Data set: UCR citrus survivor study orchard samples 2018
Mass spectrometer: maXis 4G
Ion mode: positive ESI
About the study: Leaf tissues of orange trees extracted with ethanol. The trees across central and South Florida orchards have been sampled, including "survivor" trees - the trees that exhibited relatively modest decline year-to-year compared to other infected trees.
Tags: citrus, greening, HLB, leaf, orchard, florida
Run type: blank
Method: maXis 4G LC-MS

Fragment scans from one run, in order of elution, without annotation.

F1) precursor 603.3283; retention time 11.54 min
# m/z	Relative intensity
349.1406	1.00
345.2385	0.35
350.1426	0.20
281.0828	0.12
601.2753	0.12
123.0408	0.11
346.2515	0.10
496.7929	0.10
292.9129	0.10
342.1317	0.09
169.1265	0.09
243.1669	0.08
601.5189	0.08
266.0901	0.07
312.0798	0.07
601.4776	0.07
209.0874	0.07
422.1092	0.07

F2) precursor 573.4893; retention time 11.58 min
# m/z	Relative intensity
349.1418	1.00
243.1723	0.51
345.2379	0.48
209.0799	0.24
123.0458	0.22
350.1560	0.22
253.1165	0.21
184.1055	0.19
239.0691	0.19
125.0578	0.18
154.9573	0.17
384.2598	0.16
457.9372	0.16
244.1715	0.16
187.9620	0.15
211.0992	0.15
213.0486	0.14
441.2607	0.14

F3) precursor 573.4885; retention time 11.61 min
# m/z	Relative intensity
349.1409	1.00
346.2501	0.53
345.2407	0.49
243.1712	0.31
249.1115	0.24
571.4774	0.24
95.0870	0.21
165.0852	0.21
405.0990	0.20
350.1488	0.19
200.9534	0.19
183.0939	0.18
311.1359	0.17
397.7662	0.17
156.9781	0.16
81.0686	0.16
421.2597	0.16
571.9324	0.16

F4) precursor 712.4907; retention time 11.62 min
# m/z	Relative intensity
712.4985	1.00
587.4686	0.29
587.5048	0.29
586.4899	0.24
313.2758	0.19
219.1786	0.19
374.2584	0.19
604.5043	0.19
257.0632	0.16
184.0720	0.15
185.0783	0.14
387.7469	0.14
95.0824	0.14
149.1019	0.13
181.0839	0.13
573.7352	0.13
345.2118	0.13
573.4794	0.13

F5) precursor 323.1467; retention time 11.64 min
# m/z	Relative intensity
239.0715	1.00
241.0498	0.91
323.1503	0.81
297.1119	0.75
281.0780	0.67
271.0977	0.44
299.0900	0.37
311.1317	0.31
203.0330	0.23
241.0839	0.23
255.0610	0.23
321.1520	0.20
175.0437	0.19
185.0967	0.19
283.0963	0.16
238.8793	0.15
186.0709	0.14
259.0970	0.14

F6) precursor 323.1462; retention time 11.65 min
# m/z	Relative intensity
281.0764	1.00
323.1426	0.89
211.0739	0.43
239.0670	0.41
203.0358	0.40
311.1308	0.32
297.1204	0.28
299.0946	0.27
282.0758	0.26
253.0893	0.25
259.0991	0.24
229.0445	0.20
217.0495	0.19
271.0934	0.19
201.1638	0.19
237.1110	0.18
241.0492	0.18
261.9002	0.18

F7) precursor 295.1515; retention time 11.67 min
# m/z	Relative intensity
295.1519	1.00
237.1081	0.26
213.0521	0.25
256.2774	0.20
123.0823	0.20
254.2492	0.20
235.0901	0.19
230.0574	0.19
90.9747	0.18
237.0606	0.18
269.9761	0.18
195.1758	0.16
226.9528	0.15
254.9673	0.15
231.1440	0.14
235.1334	0.14
293.2023	0.13
195.0988	0.12

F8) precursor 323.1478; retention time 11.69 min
# m/z	Relative intensity
281.0787	1.00
323.1513	0.91
255.0652	0.69
239.0702	0.55
297.1093	0.54
155.0845	0.45
183.0819	0.34
241.0487	0.32
259.0935	0.28
227.0681	0.27
217.0507	0.21
213.0520	0.21
311.1365	0.20
283.0815	0.19
285.1097	0.18
203.0337	0.17
253.0961	0.17
119.0536	0.15

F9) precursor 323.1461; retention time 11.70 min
# m/z	Relative intensity
323.1490	1.00
297.1108	0.73
185.0596	0.46
281.0750	0.40
241.0509	0.39
321.1252	0.33
213.0549	0.29
227.0696	0.29
193.0835	0.25
229.0542	0.24
265.1022	0.22
211.0791	0.22
282.0870	0.21
255.0671	0.20
155.0842	0.18
187.0752	0.18
157.0634	0.17
271.0959	0.17

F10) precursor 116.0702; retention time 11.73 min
# m/z	Relative intensity
116.0706	1.00
92.9495	0.05

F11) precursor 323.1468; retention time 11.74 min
# m/z	Relative intensity
323.1490	1.00
281.0784	0.63
297.1085	0.60
241.0503	0.52
213.0551	0.44
271.0984	0.37
128.0644	0.32
215.0643	0.29
239.0751	0.25
183.0821	0.24
225.0894	0.22
256.0773	0.21
131.0878	0.19
261.8958	0.19
223.0713	0.18
227.0771	0.18
243.8779	0.18
155.0927	0.17

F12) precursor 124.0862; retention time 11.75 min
# m/z	Relative intensity
124.0866	1.00
115.9630	0.22
80.0490	0.12
116.9696	0.11
108.0856	0.09
84.9500	0.06

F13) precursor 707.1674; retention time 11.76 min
# m/z	Relative intensity
707.1690	1.00
577.5106	0.07
578.5035	0.06
300.0679	0.04
181.0852	0.04
576.5017	0.04
355.0689	0.04
600.5001	0.04
705.5568	0.03
144.0153	0.03
353.2031	0.03
383.1625	0.03
209.1151	0.03
307.0864	0.03
671.6548	0.03
203.2000	0.03
218.0508	0.03
393.3033	0.03

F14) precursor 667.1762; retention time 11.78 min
# m/z	Relative intensity
429.0909	1.00
430.0892	0.51
359.0242	0.42
239.0946	0.36
431.0856	0.35
356.0734	0.33
355.0681	0.33
299.0589	0.20
343.0070	0.18
149.0477	0.16
225.0459	0.16
349.1448	0.16
665.5912	0.14
384.9639	0.13
324.9816	0.13
327.1541	0.13
345.2382	0.12
665.3498	0.12

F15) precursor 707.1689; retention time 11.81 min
# m/z	Relative intensity
707.1704	1.00
577.5198	0.06
299.0675	0.03
383.1627	0.03
586.4869	0.03
429.0923	0.03
207.0373	0.03
283.0463	0.03
251.1212	0.02
257.9859	0.02
704.9736	0.02
705.4965	0.02
328.1386	0.02
607.3709	0.02
641.3043	0.02
225.0535	0.02
381.2553	0.02
373.0960	0.02

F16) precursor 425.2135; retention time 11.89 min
# m/z	Relative intensity
425.2168	1.00
423.2008	0.77
423.2405	0.38
237.1095	0.37
123.0426	0.36
295.1517	0.26
304.1204	0.25
367.1694	0.24
333.1661	0.23
241.1032	0.22
384.1315	0.22
324.8033	0.20
386.2128	0.19
193.1222	0.18
256.0518	0.18
80.9496	0.18
313.2690	0.17
361.8193	0.17

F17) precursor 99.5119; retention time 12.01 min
# m/z	Relative intensity
88.0038	1.00
97.0083	0.89
98.0054	0.20
89.0007	0.10

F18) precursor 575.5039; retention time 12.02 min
# m/z	Relative intensity
349.1410	1.00
573.4961	0.94
575.5035	0.87
345.2458	0.42
81.0683	0.30
123.0476	0.21
243.1776	0.20
107.0844	0.19
283.2606	0.16
81.0285	0.14
136.0402	0.11
573.2722	0.11
419.2679	0.10
138.0667	0.10
95.0843	0.10
543.3933	0.09
217.1296	0.09
387.2026	0.09

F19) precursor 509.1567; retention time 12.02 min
# m/z	Relative intensity
281.0769	1.00
256.2631	0.85
283.2593	0.68
251.0669	0.66
282.0800	0.28
209.0790	0.20
299.1045	0.19
257.2629	0.16
507.2865	0.15
424.3256	0.14
209.0369	0.13
253.9999	0.13
302.2921	0.13
253.1026	0.12
231.2324	0.12
298.9882	0.12
123.0396	0.11
407.2402	0.10

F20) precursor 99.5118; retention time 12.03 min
# m/z	Relative intensity
88.0028	1.00
97.0102	0.99
78.9969	0.32
77.9797	0.13

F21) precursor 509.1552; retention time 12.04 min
# m/z	Relative intensity
281.0782	1.00
256.2635	0.73
251.0660	0.61
507.2600	0.33
283.2657	0.24
299.0863	0.19
137.0545	0.14
413.1924	0.12
283.1217	0.10
449.3680	0.10
450.2316	0.10
345.2607	0.09
269.0765	0.09
279.1109	0.09
282.0881	0.09
309.1699	0.09
277.0638	0.08
332.2452	0.08

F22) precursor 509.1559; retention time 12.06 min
# m/z	Relative intensity
281.0796	1.00
251.0683	0.32
283.2589	0.30
299.0884	0.29
256.2589	0.24
252.0670	0.16
257.2715	0.15
507.2875	0.13
181.0841	0.12
247.1271	0.12
175.9872	0.11
300.0979	0.10
265.0868	0.10
281.1397	0.10
282.0797	0.09
190.8952	0.09
228.2319	0.09
238.1578	0.09

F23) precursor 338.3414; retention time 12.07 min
# m/z	Relative intensity
338.3439	1.00
321.3184	0.14
109.1034	0.14
303.3017	0.12
111.1162	0.12
97.0993	0.12
83.0865	0.10
254.2482	0.07
95.0854	0.07
336.2020	0.07
100.0743	0.06
114.0859	0.06
308.9004	0.06
173.0332	0.06
169.0487	0.05
198.1868	0.05
259.0878	0.05
307.9262	0.05

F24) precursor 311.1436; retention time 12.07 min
# m/z	Relative intensity
311.1466	1.00
257.0779	0.58
123.0472	0.57
309.1306	0.43
226.9609	0.38
287.0201	0.34
215.0745	0.31
258.0135	0.30
184.8888	0.30
286.0365	0.30
169.0480	0.28
193.0459	0.28
271.9893	0.28
253.0436	0.27
125.1345	0.26
201.0795	0.26
86.0619	0.25
157.1097	0.25

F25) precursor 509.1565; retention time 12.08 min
# m/z	Relative intensity
256.2609	1.00
283.2622	0.93
281.0696	0.47
251.0729	0.45
282.0832	0.32
197.0799	0.26
299.0895	0.24
507.3347	0.24
111.1211	0.19
155.1102	0.18
293.1369	0.17
339.1543	0.17
351.2077	0.15
507.2748	0.15
85.0288	0.15
242.0199	0.15
383.2408	0.15
280.9554	0.14

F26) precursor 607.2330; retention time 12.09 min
# m/z	Relative intensity
349.1409	1.00
350.1467	0.35
346.2464	0.15
605.5513	0.12
183.0966	0.12
375.1261	0.12
603.5093	0.11
181.0824	0.11
305.1898	0.11
293.2597	0.10
504.7388	0.10
82.9435	0.09
136.0427	0.09
269.0779	0.09
462.2366	0.09
131.0945	0.09
237.0977	0.09
159.0820	0.08

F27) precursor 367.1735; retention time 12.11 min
# m/z	Relative intensity
367.1743	1.00
177.0902	0.99
123.0369	0.87
320.8687	0.72
95.0873	0.60
125.0207	0.60
207.0910	0.60
240.2367	0.60
365.1679	0.60
294.1356	0.57
139.0727	0.54
123.0966	0.52
253.1049	0.51
267.0673	0.51
279.2054	0.51
163.1494	0.49
265.1490	0.49
322.7847	0.49

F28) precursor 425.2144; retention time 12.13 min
# m/z	Relative intensity
425.2128	1.00
423.1969	0.33
423.2329	0.21
239.1285	0.18
123.0383	0.16
237.1097	0.16
156.1218	0.12
294.7454	0.12
243.0713	0.11
255.2059	0.11
155.0628	0.10
233.1495	0.10
245.9760	0.10
341.1955	0.10
422.4366	0.09
90.9884	0.09
137.0569	0.09
301.2476	0.09

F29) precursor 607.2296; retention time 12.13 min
# m/z	Relative intensity
349.1402	1.00
350.1489	0.37
506.9960	0.14
123.0421	0.12
281.0779	0.12
345.2504	0.12
604.4128	0.11
605.2917	0.10
383.2180	0.09
551.2352	0.08
260.0935	0.08
140.0679	0.07
346.2410	0.07
386.7653	0.07
295.1096	0.07
353.1523	0.07
81.0702	0.07
121.9593	0.07

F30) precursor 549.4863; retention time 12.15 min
# m/z	Relative intensity
293.1737	1.00
547.4211	0.76
209.0752	0.71
293.0321	0.65
547.3748	0.65
193.0015	0.59
516.2638	0.54
546.4677	0.51
149.0945	0.50
321.1557	0.50
497.4857	0.50
116.0649	0.49
298.3442	0.47
193.0925	0.46
290.1614	0.45
275.1294	0.44
267.1204	0.42
431.3791	0.42
